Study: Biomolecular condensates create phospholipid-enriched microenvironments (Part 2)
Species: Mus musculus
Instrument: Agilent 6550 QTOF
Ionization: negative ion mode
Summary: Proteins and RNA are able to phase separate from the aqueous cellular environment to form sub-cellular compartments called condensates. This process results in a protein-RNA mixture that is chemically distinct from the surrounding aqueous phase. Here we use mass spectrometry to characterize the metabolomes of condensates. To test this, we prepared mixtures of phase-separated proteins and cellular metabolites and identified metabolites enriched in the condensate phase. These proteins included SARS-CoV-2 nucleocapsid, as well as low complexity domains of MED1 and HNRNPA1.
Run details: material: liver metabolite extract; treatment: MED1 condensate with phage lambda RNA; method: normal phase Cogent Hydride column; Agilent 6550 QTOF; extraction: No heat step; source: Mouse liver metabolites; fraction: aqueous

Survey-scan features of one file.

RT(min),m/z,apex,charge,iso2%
1.06,158.940,1.1e5,-,-
1.06,232.925,9.5e4,-,-
1.06,631.089,7.9e4,1,-
1.06,130.945,4.7e4,-,-
1.06,155.002,4.6e4,-,-
1.08,194.906,9.9e4,-,-
1.08,496.273,6.6e4,1,-
1.08,242.996,6.1e4,-,-
1.08,377.197,5.0e4,-,-
1.09,393.192,4.5e4,-,-
1.11,138.986,4.5e4,-,-
1.13,512.269,5.5e5,1,9
1.14,153.869,5.5e4,-,-
1.16,170.997,8.2e4,-,-
1.19,215.024,1.1e5,-,-
1.19,273.008,7.3e4,1,-
1.21,245.012,5.8e4,-,-
1.21,449.099,5.0e4,1,-
1.23,262.069,4.9e5,1,-
1.23,130.957,1.2e5,-,-
1.23,259.012,6.7e4,-,-
1.23,132.954,4.9e4,-,-
1.23,246.994,4.7e4,1,-
1.24,498.290,5.2e5,1,9
1.24,191.020,7.2e4,-,-
1.24,261.009,5.6e4,-,-
1.26,305.100,6.1e5,1,-
1.26,135.895,1.4e5,-,-
1.28,903.334,2.2e5,1,48
1.28,686.269,8.4e4,1,40
1.28,714.300,7.8e4,1,43
1.28,636.277,4.7e4,-,-
1.28,809.563,4.6e4,1,44
1.29,946.349,2.9e5,1,18
1.29,818.487,8.7e4,1,46
1.31,919.331,2.6e6,1,46
1.31,801.987,6.0e4,-,-
1.33,774.968,7.4e4,-,-
1.34,671.267,1.3e5,1,37
1.34,479.224,6.5e4,1,52
1.36,134.895,1.2e6,-,-
1.36,136.892,4.1e5,-,-
1.36,132.901,6.0e4,-,-
1.36,137.892,4.5e4,-,-
1.38,613.460,1.4e5,-,-
1.38,300.039,9.9e4,-,-
1.38,129.020,4.7e4,-,-
1.39,561.489,5.4e5,1,-
1.39,563.504,2.9e5,1,-
1.39,519.252,1.3e5,1,35
1.39,597.463,6.6e4,1,-
1.39,599.476,4.6e4,-,-
1.41,319.242,9.6e5,1,34
1.41,283.265,6.1e5,1,-
1.41,559.473,9.2e4,1,-
1.41,557.457,6.6e4,-,-
1.41,207.139,5.9e4,-,-
1.41,390.241,5.2e4,-,-
1.41,337.143,4.6e4,-,-
1.43,255.234,7.9e5,1,-
1.43,34.968,6.5e5,-,-
1.43,36.965,3.6e5,-,-
1.43,317.225,1.5e5,-,-
1.43,165.979,1.2e5,-,-
1.43,292.213,8.2e4,-,-
1.43,281.249,8.1e4,-,-
1.44,410.223,2.8e6,1,32
1.44,437.241,2.0e5,1,7
1.44,393.278,1.1e5,1,37
1.44,369.301,4.9e4,-,-
1.46,333.220,1.3e5,-,-
1.46,242.177,1.1e5,-,-
1.46,372.304,7.0e4,-,-
1.46,297.244,5.7e4,-,-
1.46,271.228,5.3e4,-,-
1.46,299.259,5.2e4,-,-
1.48,293.177,4.9e5,1,-
1.48,329.153,1.5e5,-,-
1.48,545.186,6.7e4,1,34
1.48,236.106,6.1e4,-,-
1.48,331.151,5.2e4,-,-
1.48,309.171,4.8e4,-,-
1.49,259.011,6.2e4,-,-
1.51,421.154,1.8e5,1,38
1.52,514.284,1.3e5,1,-
1.52,388.298,6.9e4,-,-
1.54,404.293,8.9e4,1,-
1.56,153.005,1.2e5,-,-
1.56,188.982,1.1e5,-,-
1.56,190.980,4.5e4,-,-
1.59,406.306,7.5e4,-,-
1.59,183.067,7.2e4,-,-
1.59,420.288,7.1e4,1,37
1.59,345.207,5.3e4,-,-
1.61,208.935,5.2e5,-,-
1.61,210.932,2.2e5,-,-
1.61,209.935,5.4e4,-,-
1.62,186.967,8.1e5,1,45
1.64,453.132,1.5e5,1,34
1.64,158.939,7.2e4,-,-
1.66,241.012,2.7e5,1,34
1.66,330.919,6.3e4,-,-
1.66,194.906,5.1e4,-,-
1.66,214.989,5.1e4,-,-
1.67,396.021,3.6e5,-,-
1.67,398.018,1.8e5,-,-
1.74,124.991,5.5e5,-,-
1.74,163.018,3.2e5,-,-
1.74,80.965,2.6e5,-,-
1.74,166.018,2.4e5,-,-
1.74,136.007,1.6e5,-,-
1.74,152.002,1.4e5,-,-
1.74,110.976,1.3e5,-,-
1.74,447.134,8.3e4,-,-
1.74,196.029,7.3e4,-,-
1.74,261.028,7.2e4,-,-
1.74,312.908,4.5e4,-,-
1.76,514.285,8.7e6,1,7
1.76,305.099,1.1e6,1,2
1.76,497.168,1.1e6,1,12
1.76,512.269,5.8e5,1,-
1.76,248.081,4.1e5,2,-
1.76,483.151,2.1e5,1,12
1.76,220.988,1.9e5,-,-
1.76,290.099,1.7e5,-,-
1.76,530.279,1.1e5,1,-
1.76,511.182,9.9e4,1,-
1.76,241.072,9.7e4,2,-
1.76,535.123,6.9e4,-,-
1.76,469.135,5.9e4,-,-
1.77,262.069,5.4e5,1,-
1.77,188.982,3.2e5,-,-
1.77,806.375,2.5e5,1,15
1.77,417.074,2.0e5,-,-
1.77,138.985,1.7e5,-,-
1.77,170.991,1.6e5,-,-
1.77,238.979,1.2e5,-,-
1.77,270.985,8.6e4,-,-
1.77,252.998,7.9e4,-,-
1.77,145.013,6.7e4,-,-
1.77,202.998,5.3e4,-,-
1.79,226.997,7.2e6,1,33
1.79,173.009,3.8e5,1,-
1.79,142.999,3.6e5,1,-
1.79,403.066,3.3e5,1,7
1.79,208.986,1.9e5,-,-
1.79,129.019,1.7e5,-,-
1.79,99.009,1.6e5,-,-
1.79,111.009,1.5e5,1,-
1.79,243.008,7.9e4,-,-
1.79,455.109,6.3e4,-,-
1.79,210.984,6.2e4,-,-
1.79,374.050,5.6e4,-,-
1.79,57.034,5.3e4,-,-
1.79,230.993,5.0e4,-,-
1.81,255.233,1.7e5,1,-
1.81,153.869,1.7e5,-,-
1.81,155.866,1.2e5,-,-
1.81,283.264,1.2e5,1,-
1.81,789.257,1.1e5,1,19
1.81,254.015,5.5e4,-,-
1.82,59.013,6.5e5,1,-
1.87,165.020,5.3e4,-,-
1.89,191.020,2.0e5,-,-
1.92,132.954,7.1e4,-,-
1.92,147.030,5.8e4,-,-
1.94,302.036,5.6e4,-,-
1.96,130.957,1.9e5,-,-
1.99,208.935,3.6e5,-,-
1.99,210.932,1.5e5,-,-
2.02,181.051,6.9e4,1,-
2.09,162.983,8.6e4,-,-
2.17,130.993,5.4e4,-,-
2.17,118.992,5.4e4,-,-
2.17,605.156,4.6e4,1,-
2.19,621.130,9.1e4,-,-
2.19,158.940,7.5e4,-,-
2.19,194.990,5.5e4,-,-
2.25,279.040,1.1e6,1,32
2.25,112.986,3.6e5,-,-
2.29,243.063,4.3e5,1,-
2.29,487.131,5.1e4,-,-
2.30,248.081,2.4e5,2,-
2.30,381.007,1.2e5,1,20
2.32,68.996,8.2e4,-,-
2.33,189.041,5.0e4,-,-
2.33,41.997,4.8e4,-,-
2.33,242.177,4.8e4,-,-
2.35,157.037,3.3e5,1,-
2.37,405.021,4.7e4,-,-
2.38,144.993,1.2e5,-,-
2.40,103.040,2.0e5,-,-
2.40,298.060,7.9e4,-,-
2.42,217.981,4.5e4,-,-
2.45,136.008,8.5e4,-,-
2.48,343.996,1.1e6,1,3
2.50,315.042,1.1e6,1,-
2.57,293.177,6.6e4,-,-
2.58,151.027,4.2e5,1,-
2.58,155.002,9.8e4,-,-
